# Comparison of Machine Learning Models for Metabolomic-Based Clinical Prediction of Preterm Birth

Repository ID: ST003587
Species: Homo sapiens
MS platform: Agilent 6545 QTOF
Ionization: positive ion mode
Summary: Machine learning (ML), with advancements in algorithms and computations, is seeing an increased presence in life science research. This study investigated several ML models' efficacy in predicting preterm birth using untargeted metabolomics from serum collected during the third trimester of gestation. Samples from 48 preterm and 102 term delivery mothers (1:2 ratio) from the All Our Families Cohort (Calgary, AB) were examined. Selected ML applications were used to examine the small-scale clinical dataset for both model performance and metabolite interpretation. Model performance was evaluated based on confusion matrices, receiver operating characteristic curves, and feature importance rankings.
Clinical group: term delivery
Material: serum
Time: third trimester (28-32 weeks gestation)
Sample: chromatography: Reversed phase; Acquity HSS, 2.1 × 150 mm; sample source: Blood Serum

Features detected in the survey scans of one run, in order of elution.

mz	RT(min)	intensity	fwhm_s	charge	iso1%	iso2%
203.093	7.19	7.5e2	5	-	-	-
301.197	7.19	4.0e3	9	1	16	-
369.122	7.19	1.0e3	5	1	41	-
398.108	7.19	7.5e2	6	-	-	-
455.271	7.20	3.2e3	10	-	-	-
474.806	7.20	1.2e3	7	2	40	-
393.187	7.20	9.9e2	4	-	-	-
373.218	7.21	1.7e3	6	1	26	-
430.780	7.21	1.1e3	9	2	40	-
376.126	7.21	1.1e3	5	-	-	-
477.285	7.21	2.9e3	9	-	-	-
452.793	7.21	1.2e3	9	2	47	-
422.266	7.21	8.4e2	9	-	-	-
518.832	7.21	7.9e2	8	2	51	-
353.192	7.22	1.1e3	6	1	26	-
477.785	7.23	1.5e3	9	-	-	-
421.181	7.23	1.4e3	5	-	-	-
499.798	7.23	1.2e3	8	-	-	-
496.819	7.23	8.9e2	9	2	53	-
626.351	7.23	7.8e2	4	-	-	-
488.298	7.23	1.8e3	4	1	31	-
521.310	7.23	1.7e3	9	2	51	-
466.313	7.23	1.6e3	3	1	30	-
391.208	7.24	1.7e3	5	1	24	-
313.160	7.24	1.4e3	3	-	-	-
543.323	7.24	1.3e3	8	2	63	-
339.176	7.24	2.5e3	5	1	20	-
499.296	7.24	2.2e3	10	-	-	-
565.338	7.24	9.6e2	9	2	61	-
531.282	7.25	1.5e3	3	1	37	-
309.166	7.26	4.0e3	4	1	20	-
375.220	7.26	1.7e3	3	2	36	-
320.101	7.26	3.7e3	4	1	12	-
521.261	7.26	2.5e3	3	-	-	-
291.155	7.26	1.2e3	12	-	-	-
217.120	7.26	9.5e2	5	-	-	-
241.141	7.27	5.8e3	4	1	12	-
172.028	7.27	3.3e3	5	1	10	-
188.000	7.27	2.3e3	5	-	-	-
313.096	7.27	2.2e3	5	1	16	-
150.071	7.27	2.1e3	4	-	-	-
57.069	7.27	2.0e3	4	-	-	-
490.221	7.27	1.7e3	3	1	22	-
109.101	7.27	1.3e3	5	-	-	-
230.143	7.27	1.2e3	3	2	40	-
411.197	7.27	9.7e2	3	-	-	-
318.075	7.27	8.8e2	3	-	-	-
246.118	7.27	8.4e2	3	2	39	-
195.137	7.27	7.8e2	7	-	-	-
270.167	7.27	7.6e2	4	-	-	-
248.117	7.27	7.6e2	3	-	-	-
127.112	7.27	5.4e3	5	1	8	-
386.252	7.27	1.3e3	3	1	32	-
157.083	7.27	1.0e3	10	-	-	-
371.098	7.27	8.1e2	4	-	-	-
170.083	7.28	1.6e3	5	-	-	-
190.001	7.28	1.1e3	4	-	-	-
418.234	7.28	8.7e2	12	-	-	-
587.349	7.28	8.3e2	8	-	-	-
249.109	7.28	1.8e3	4	1	18	-
255.117	7.28	1.0e3	4	-	-	-
327.140	7.28	9.0e2	6	-	-	-
440.247	7.28	8.9e2	10	-	-	-
342.152	7.28	7.9e2	3	-	-	-
367.184	7.29	1.1e3	3	-	-	-
208.169	7.29	1.5e3	4	-	-	-
321.165	7.29	1.3e3	11	-	-	-
410.288	7.29	1.2e3	3	1	36	-
191.104	7.29	9.2e2	5	-	-	-
295.069	7.30	2.1e3	3	-	-	-
265.176	7.31	2.6e3	8	1	18	-
247.129	7.32	2.6e3	4	1	16	-
433.275	7.32	4.8e3	10	1	16	-
462.261	7.32	9.1e2	10	-	-	-
428.319	7.32	8.4e2	10	-	-	-
219.099	7.33	9.2e2	4	-	-	-
484.273	7.33	8.3e2	9	-	-	-
90.507	7.34	3.0e3	9	-	-	-
193.120	7.34	1.8e3	5	-	-	-
185.154	7.34	8.0e2	6	-	-	-
213.146	7.35	5.8e3	4	1	10	-
477.301	7.35	2.7e3	9	1	22	-
329.194	7.35	1.6e3	4	1	16	-
159.554	7.35	1.2e3	4	-	-	-
105.033	7.35	1.1e3	4	-	-	-
163.075	7.36	5.1e3	4	1	9	-
239.127	7.36	4.6e3	4	-	-	-
296.255	7.36	1.2e3	3	-	-	-
391.208	7.37	2.3e3	4	-	-	-
323.079	7.37	8.0e2	4	-	-	-
506.287	7.37	7.5e2	9	-	-	-
390.248	7.37	5.9e3	4	1	20	-
206.088	7.37	2.2e3	3	2	21	-
69.994	7.37	1.8e3	44	-	-	-
199.180	7.37	1.3e3	3	-	-	-
337.198	7.37	1.2e3	5	-	-	-
169.053	7.37	9.2e2	3	-	-	-
355.210	7.38	3.9e3	4	1	20	-
271.049	7.38	1.2e3	3	-	-	-
216.097	7.38	1.1e3	3	-	-	-
411.177	7.38	8.8e2	4	-	-	-
243.054	7.38	8.5e2	3	-	-	-
311.182	7.38	2.6e3	5	1	21	-
91.504	7.38	1.3e3	13	-	-	-
210.079	7.38	1.0e3	3	-	-	-
221.162	7.38	8.6e2	4	-	-	-
565.352	7.39	1.0e3	10	-	-	-
205.143	7.39	1.3e3	3	-	-	-
337.161	7.40	3.5e3	5	-	-	-
230.247	7.40	2.2e3	3	1	12	-
87.044	7.40	1.1e3	3	-	-	-
239.103	7.40	8.4e2	3	-	-	-
332.182	7.41	5.9e3	3	1	17	-
233.113	7.41	1.5e3	4	-	-	-
315.163	7.41	1.4e3	4	2	35	-
237.109	7.41	9.8e2	11	-	-	-
288.288	7.41	8.4e2	5	-	-	-
397.182	7.42	9.2e2	5	-	-	-
367.172	7.43	3.5e3	4	1	18	-
248.117	7.43	3.0e3	4	2	24	-
230.143	7.43	3.9e3	5	2	36	-
240.129	7.43	3.5e3	5	2	26	-
263.123	7.43	3.4e3	8	1	14	-
355.195	7.43	2.7e3	4	2	36	-
325.092	7.43	2.0e3	5	1	13	-
366.181	7.43	1.6e3	5	2	45	-
482.739	7.43	1.4e3	4	-	-	-
223.049	7.43	1.3e3	4	-	-	-
357.192	7.43	1.2e3	4	2	37	-
191.996	7.43	1.1e3	5	-	-	-
321.083	7.43	1.0e3	5	-	-	-
145.122	7.43	8.7e2	4	-	-	-
525.254	7.43	7.5e2	4	-	-	-
574.173	7.43	7.5e2	5	-	-	-
247.119	7.44	5.8e3	4	2	39	-
349.204	7.44	5.5e3	3	2	32	-
459.291	7.44	5.1e3	4	1	21	-
371.097	7.44	4.8e3	5	1	13	-
481.274	7.44	4.7e3	4	1	19	-
188.000	7.44	4.2e3	7	1	8	65
107.967	7.44	2.9e3	4	-	-	-
183.069	7.44	2.8e3	5	-	-	-
356.194	7.44	2.2e3	4	2	44	-
365.124	7.44	2.2e3	4	1	20	40
257.106	7.44	2.1e3	5	-	-	-
512.202	7.44	1.9e3	5	1	24	-
109.101	7.44	1.8e3	8	-	-	-
319.082	7.44	1.8e3	5	-	-	-
140.068	7.44	1.7e3	13	-	-	-
243.941	7.44	1.5e3	4	-	-	-
453.207	7.44	1.4e3	4	1	22	-
373.663	7.44	1.3e3	5	-	-	-
405.077	7.44	1.2e3	6	-	-	-
374.165	7.44	1.1e3	4	-	-	-
175.080	7.44	1.1e3	10	-	-	-
226.951	7.44	1.1e3	5	-	-	-
401.219	7.44	9.5e2	6	-	-	-
288.921	7.44	8.2e2	5	-	-	-
376.183	7.44	8.1e2	5	2	39	-
388.087	7.44	2.6e3	5	-	-	-
475.256	7.44	2.3e3	4	1	18	-
350.218	7.44	1.5e3	3	2	41	-
488.225	7.44	1.2e3	4	1	26	-
259.136	7.44	1.1e3	3	-	-	-
456.283	7.44	1.1e3	4	2	56	-
511.232	7.44	1.0e3	4	-	-	-
606.238	7.44	7.8e2	4	-	-	-
276.156	7.45	3.2e3	4	-	-	-
589.249	7.45	8.9e2	4	-	-	-
483.242	7.45	8.9e2	4	-	-	-
369.188	7.45	1.7e3	7	-	-	-
364.117	7.45	1.1e3	7	-	-	-
393.079	7.45	7.6e2	5	-	-	-
377.191	7.46	7.8e2	5	-	-	-
309.128	7.46	4.4e3	7	-	-	-
290.268	7.46	2.1e3	5	1	20	-
304.149	7.46	7.7e2	7	-	-	-
150.072	7.47	3.8e3	9	-	-	-
57.069	7.47	3.2e3	8	-	-	-
353.191	7.47	9.8e2	12	-	-	-
245.114	7.48	3.8e3	4	-	-	-
349.156	7.48	2.4e3	6	-	-	-
185.153	7.48	1.4e3	4	-	-	-
409.182	7.48	1.9e3	5	1	23	-
170.083	7.48	1.9e3	9	-	-	-
392.728	7.48	1.8e3	3	2	56	-
289.139	7.48	1.5e3	3	-	-	-
292.189	7.48	1.5e3	3	-	-	-
369.223	7.48	1.3e3	4	1	20	-
355.171	7.48	1.1e3	5	-	-	-
155.106	7.48	9.5e2	3	-	-	-
172.028	7.49	4.0e3	9	-	-	-
318.075	7.49	2.0e3	9	-	-	-
310.200	7.49	1.8e3	4	-	-	-
129.057	7.49	1.3e3	9	-	-	-
313.096	7.49	1.2e3	9	-	-	-
112.990	7.49	1.0e3	9	-	-	-
303.155	7.49	7.7e2	4	-	-	-
361.197	7.49	7.6e2	17	-	-	-
313.197	7.49	3.4e3	5	1	16	-
